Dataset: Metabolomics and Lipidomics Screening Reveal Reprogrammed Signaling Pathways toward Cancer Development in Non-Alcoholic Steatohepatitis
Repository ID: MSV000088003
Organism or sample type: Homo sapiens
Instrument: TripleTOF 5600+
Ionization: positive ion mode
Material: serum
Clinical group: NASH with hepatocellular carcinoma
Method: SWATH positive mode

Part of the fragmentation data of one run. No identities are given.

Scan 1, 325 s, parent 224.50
58.066/17 59.059/20 70.066/33 77.039/21 84.080/13 85.028/75 91.055/52 93.070/18 95.050/18 107.049/24 119.050/71 121.028/13 123.045/66 126.012/61 129.073/16 130.068/27 132.065/19 136.075/92 137.076/22 142.086/52 145.099/13 147.043/39 149.024/34 158.074/13 159.065/43 160.093/15 165.055/79 177.102/35 182.084/16 205.160/59 207.033/13 218.103/14 218.140/100 219.172/23 220.182/28 222.114/24

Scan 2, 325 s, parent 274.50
85.029/6 95.060/4 112.086/3 120.082/7 121.029/5 125.009/3 126.013/11 127.050/6 133.053/3 136.065/3 137.047/63 138.050/6 145.052/5 149.025/100 150.028/10 150.104/3 151.063/11 152.059/6 159.030/9 166.073/10 168.115/23 169.114/3 175.115/3 193.087/3 205.090/6 230.144/3 243.059/7 253.120/3 255.081/3 257.113/6 258.130/6 259.054/3 261.087/3 262.166/11 268.107/4 269.087/3

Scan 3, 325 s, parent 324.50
95.061/2 110.061/6 113.024/3 141.019/5 152.071/100 153.074/17 159.028/4 159.115/5 168.114/7 169.118/3 173.079/2 174.053/8 197.930/3 265.165/3 300.157/4 301.150/4 305.113/2 306.145/2 307.047/14 309.043/2 317.122/2 319.136/4 320.097/2 321.113/2

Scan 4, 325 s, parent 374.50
73.045/16 147.065/15 149.022/72 150.039/13 156.076/13 162.053/22 165.053/13 167.035/14 191.083/14 199.924/13 223.108/30 250.966/17 265.021/22 266.998/78 267.995/21 268.996/13 338.086/15 349.222/14 350.085/14 351.104/26 352.193/21 353.094/20 355.069/77 356.069/39 357.075/19 360.161/13 362.072/14 365.162/31 365.260/14 366.058/100 367.064/20 367.155/16 368.053/16 371.100/59 371.245/13 372.075/48

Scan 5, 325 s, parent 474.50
73.047/12 147.066/44 187.059/16 207.034/32 221.085/42 223.110/21 281.052/24 295.103/20 296.103/16 307.040/15 313.059/12 324.990/13 341.020/94 342.022/51 343.018/43 344.024/14 369.123/26 370.126/20 393.095/15 429.089/58 430.088/22 431.095/16 443.137/16 444.144/18 445.124/100 446.122/53 447.127/29 448.129/15 453.174/12 454.357/13 456.150/21 458.276/23 459.168/19 460.182/16 462.162/24 463.149/19

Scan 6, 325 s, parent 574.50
173.041/16 253.121/17 255.116/16 257.916/19 283.046/18 291.073/47 305.082/39 307.043/100 313.269/21 320.090/16 321.061/38 329.024/19 356.064/17 357.050/17 370.090/20 372.069/24 388.039/52 396.876/18 404.017/28 516.143/21 534.188/21 551.223/34 553.181/15 553.239/25 554.903/21 555.229/23 556.114/22 561.101/19 563.244/31 565.404/23 568.262/22 568.301/23 568.532/16 569.135/31 570.134/19

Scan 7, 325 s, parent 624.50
147.065/5 221.082/12 222.079/5 223.076/5 266.999/13 281.051/11 287.147/4 299.060/4 336.068/6 350.090/5 351.079/4 355.069/44 355.281/7 356.065/16 357.065/11 366.100/6 369.124/5 372.054/7 372.109/5 388.036/9 400.983/7 404.014/9 514.236/7 607.479/6 609.315/7 609.521/5 609.940/5 610.183/100 611.185/64 612.174/34 612.256/10 613.175/23 614.315/5 618.244/9 619.285/5 621.317/7

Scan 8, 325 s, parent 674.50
281.062/25 296.099/40 341.017/38 355.070/33 389.055/23 404.009/44 429.097/100 576.215/28 587.976/35 651.269/82 652.273/34 654.203/30 656.177/30 656.930/30 657.129/86 657.324/45 657.736/45 659.248/37 662.792/30 663.235/30 663.454/37 665.608/68 666.281/38 668.782/53 669.170/75 669.327/45 669.560/46 670.290/34 672.249/38

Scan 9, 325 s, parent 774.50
281.050/17 307.049/19 329.037/26 366.070/20 388.041/33 404.010/14 451.365/20 503.111/24 634.858/13 702.250/14 711.705/14 751.024/33 751.348/15 752.340/18 753.347/15 756.023/31 757.625/20 757.877/22 758.220/70 758.293/22 759.219/71 759.370/29 760.220/100 761.258/37 762.333/52 763.623/15 765.334/32 765.676/35 766.003/15 766.350/43 766.688/22 768.677/22 769.331/37 772.301/47 772.374/30 772.683/24

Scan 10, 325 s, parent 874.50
307.036/55 388.030/28 404.011/49 405.014/40 577.516/65 579.524/58 682.216/30 711.366/30 838.678/33 850.779/50 851.643/75 853.350/41 853.672/33 856.183/33 856.340/33 857.704/63 861.849/100 862.743/38 863.711/75 867.797/92 870.373/42 872.841/75

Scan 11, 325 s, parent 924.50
204.086/32 307.041/35 404.019/26 603.523/35 605.555/100 606.561/25 608.565/45 687.760/40 899.845/36 900.775/61 901.096/95 901.426/37 901.787/67 904.071/48 904.399/46 904.830/46 905.063/42 906.391/55 906.849/85 907.372/61 907.431/46 907.848/30 908.447/73 909.091/46 910.783/30 911.135/46 911.723/27 911.912/43 912.373/46 912.882/55 914.071/61 914.755/46 916.815/31 918.787/49 920.633/31 922.798/37

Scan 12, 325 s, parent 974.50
112.896/28 307.047/48 388.041/15 404.020/19 721.124/20 951.338/17 951.882/23 954.456/52 954.798/82 955.112/38 955.170/23 955.464/76 955.784/15 956.160/50 961.352/23 961.777/35 962.416/41 962.775/70 963.490/50 963.788/23 966.508/23 967.742/18 967.896/44 968.121/59 968.463/100 968.812/35 969.126/76 969.403/18 969.773/18 970.424/18 972.343/18 972.770/23

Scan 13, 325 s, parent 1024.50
307.045/66 826.795/33 902.274/34 954.874/35 967.856/53 970.286/27 971.726/27 978.854/27 981.042/36 984.836/27 992.656/36 996.402/72 1000.529/68 1001.107/73 1001.490/27 1002.831/55 1003.097/54 1004.549/72 1006.486/54 1007.474/36 1007.815/64 1009.084/73 1009.349/36 1010.098/27 1011.741/100 1012.739/27 1013.316/36 1014.492/27 1014.798/73 1015.776/64 1016.396/18 1016.477/91 1019.361/36 1019.748/36 1020.371/37 1020.700/27

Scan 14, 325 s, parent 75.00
51.021/5 52.030/3 53.003/19 53.047/2 55.057/3 56.053/4 57.036/2 58.066/3 59.051/100 60.046/20 61.039/17 65.041/4 68.049/2 69.044/23 70.065/12 72.049/9

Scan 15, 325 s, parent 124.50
55.020/9 55.053/11 56.049/8 58.064/55 59.049/25 59.071/26 61.027/6 65.037/18 67.053/7 69.069/7 70.064/14 71.050/6 72.080/9 73.064/11 77.037/10 79.052/10 80.053/7 84.043/12 86.059/22 86.095/28 87.040/9 89.059/10 91.052/11 94.039/6 96.079/7 109.008/7 109.074/6 110.035/13 114.074/8 115.040/14 118.085/100 119.035/15 120.082/6 121.032/10 122.054/6 122.094/10

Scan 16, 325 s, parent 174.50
55.055/21 56.050/21 61.011/22 70.066/9 71.060/8 72.082/46 84.080/9 89.060/11 92.051/9 98.096/12 104.054/22 107.050/15 108.045/14 110.060/15 113.108/23 118.089/9 124.077/10 133.033/32 135.045/44 136.041/42 136.078/8 143.084/8 145.079/13 146.064/21 149.026/15 150.059/10 151.062/8 151.098/12 152.069/10 153.067/100 154.069/13 159.115/73 160.099/27 162.114/15 165.057/10 171.114/12

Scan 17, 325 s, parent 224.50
58.064/13 59.060/16 70.065/38 77.039/15 85.028/73 91.054/44 93.068/11 119.049/49 121.062/16 123.042/67 126.010/57 130.066/15 132.064/23 136.075/86 137.077/21 142.086/45 143.084/11 144.102/15 147.043/31 149.021/32 159.065/38 160.089/13 163.039/17 165.054/93 170.087/16 177.053/11 177.102/30 179.077/13 191.083/12 203.138/17 204.134/19 205.157/51 218.137/100 219.157/26 220.180/20 222.114/22

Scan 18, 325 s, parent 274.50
85.029/7 95.061/6 114.065/3 115.041/3 120.081/12 121.030/3 121.088/3 126.012/11 127.046/4 133.054/3 136.064/9 137.046/67 138.049/5 149.024/100 150.026/10 151.061/26 152.059/7 157.104/3 159.026/6 163.062/3 166.073/11 168.113/24 175.118/3 203.099/3 205.085/7 230.141/4 235.114/3 239.108/3 243.055/9 252.156/5 253.118/4 257.115/6 258.127/8 261.091/8 262.164/15 267.131/4

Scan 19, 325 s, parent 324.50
85.026/2 95.057/4 110.058/5 141.017/3 152.070/100 153.073/11 159.115/2 168.112/9 169.114/3 173.044/3 174.051/5 174.997/2 188.054/3 191.083/2 197.926/2 209.100/3 291.064/2 300.158/4 301.151/5 303.147/3 305.090/3 307.044/18 308.051/3 309.043/3 312.114/3 316.139/2 319.138/6 320.157/3 321.059/8 322.135/4

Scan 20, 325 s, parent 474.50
73.047/12 147.065/19 187.057/10 191.082/14 207.032/15 213.066/11 221.082/51 223.105/21 225.028/15 281.051/16 295.101/23 296.100/15 297.098/16 305.089/15 321.057/12 341.019/100 342.023/40 343.018/16 369.121/55 429.091/99 430.085/25 431.087/26 432.088/22 443.150/12 445.118/90 446.121/54 447.118/37 451.493/13 454.189/11 456.140/14 458.267/24 459.169/16 460.178/15 462.141/31 463.162/14 470.225/10

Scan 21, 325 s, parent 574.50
112.896/25 151.039/14 159.028/24 173.043/22 204.090/21 208.029/22 221.078/19 241.945/18 265.041/24 269.107/17 281.052/25 283.043/16 283.118/17 291.069/49 295.100/27 296.099/20 297.102/15 299.228/15 305.090/45 307.043/100 316.110/35 321.064/70 322.064/16 329.037/20 336.073/16 371.109/18 372.064/71 388.024/16 404.016/58 414.197/24 434.160/21 474.979/14 553.264/27 553.518/17 557.280/17 558.178/45

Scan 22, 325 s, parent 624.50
147.065/11 207.034/10 221.084/37 222.088/13 267.000/27 267.996/8 281.051/24 336.064/11 341.033/6 355.071/100 356.071/29 357.066/20 358.069/14 370.115/10 371.105/8 372.066/16 388.044/28 400.984/12 402.985/7 404.014/16 415.039/12 416.033/7 417.044/14 516.066/9 609.225/11 610.188/88 610.298/13 611.189/57 611.279/10 612.181/56 612.271/8 613.162/13 613.207/11 614.184/11 618.328/20 619.280/9

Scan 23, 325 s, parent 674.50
147.075/21 189.084/19 221.083/40 222.087/26 295.097/42 313.272/25 316.105/19 341.016/72 355.069/100 356.070/47 388.045/28 400.059/21 404.023/32 429.081/37 430.101/26 491.089/31 532.049/33 612.174/26 650.146/27 652.250/27 653.117/54 657.126/23 657.241/36 657.317/45 659.324/90 665.270/73 667.333/27 668.302/36 669.230/36 669.295/27 670.485/18 671.093/37 671.206/27 671.583/18 672.322/18 672.641/27

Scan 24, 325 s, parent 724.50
204.085/36 274.089/55 388.036/90 569.057/39 689.246/65 701.135/83 702.834/44 705.269/44 708.303/83 709.318/55 710.018/44 710.311/44 712.363/50 715.976/55 716.083/88 716.339/55 717.341/77 721.575/67 721.824/44 722.092/67 722.342/56 722.637/100

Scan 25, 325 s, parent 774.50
221.081/27 281.046/34 307.038/40 372.063/26 388.037/92 404.012/34 502.880/40 503.102/25 715.900/54 750.992/31 751.298/44 752.314/75 754.080/37 755.329/68 756.350/62 757.705/56 758.207/100 758.366/62 758.986/31 759.247/91 760.235/47 760.857/25 761.215/25 761.319/85 762.021/28 762.215/37 763.223/31 764.130/37 765.316/50 765.356/31 765.667/69 765.997/75 767.368/25 767.616/25 768.358/25 769.668/47

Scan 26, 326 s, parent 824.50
129.102/16 355.067/17 356.069/16 372.066/27 388.042/21 551.482/16 552.530/21 577.519/19 718.283/19 801.673/35 808.173/20 809.868/35 810.647/90 810.889/100 811.148/58 811.398/48 811.646/65 811.899/15 814.838/20 815.262/20 816.361/15 816.658/20 816.874/42 817.143/15 817.195/15 818.303/25 818.548/20 820.894/38 821.156/70 821.368/15 821.397/40 821.635/48 821.904/38 822.026/20

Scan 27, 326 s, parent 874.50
112.897/29 307.047/52 404.018/37 512.575/26 697.729/30 813.312/32 851.800/100 852.727/66 853.816/88 855.352/50 856.392/38 856.811/33 857.365/33 858.664/33 860.348/25 861.306/42 861.662/33 861.892/38 862.098/25 862.405/25 862.728/25 863.335/38 868.395/25 869.332/33 869.798/75 870.390/67 872.887/50

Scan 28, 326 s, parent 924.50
112.895/42 307.045/50 388.034/35 404.007/39 657.284/26 779.841/29 860.206/30 899.714/58 900.752/69 901.123/69 901.775/35 901.891/61 904.082/31 904.405/38 904.694/38 905.088/58 905.747/39 906.377/31 906.717/69 907.066/31 907.210/100 907.423/31 908.257/38 908.434/89 909.296/31 911.314/35 911.392/39 911.718/39 912.432/54 912.729/46 913.753/31 913.901/54 917.371/62 917.452/47 921.426/47 922.905/31

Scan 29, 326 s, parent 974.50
307.048/28 388.041/19 404.012/41 405.024/34 950.079/16 951.376/38 951.440/20 951.734/20 952.235/32 952.414/16 952.793/26 953.207/36 954.471/71 954.787/75 955.081/18 955.129/55 955.433/97 955.764/63 959.781/24 961.749/26 962.107/36 962.381/24 962.462/43 962.801/45 963.132/100 965.542/20 965.639/16 968.145/37 968.466/70 968.783/53 969.133/53 969.450/18 969.771/24 970.112/61 971.172/61 972.752/16

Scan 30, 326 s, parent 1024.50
112.893/13 225.010/21 235.028/21 261.057/22 307.037/76 404.019/28 884.882/41 978.509/32 981.298/22 981.764/49 987.794/43 989.202/33 1000.726/55 1001.240/33 1001.456/16 1002.688/33 1004.706/55 1005.579/33 1007.169/22 1007.958/44 1010.605/22 1012.851/22 1013.229/22 1013.703/44 1014.290/22 1014.357/11 1014.704/44 1015.415/77 1016.004/11 1016.799/33 1017.788/11 1019.185/33 1019.500/11 1019.583/50 1020.434/22 1022.385/100
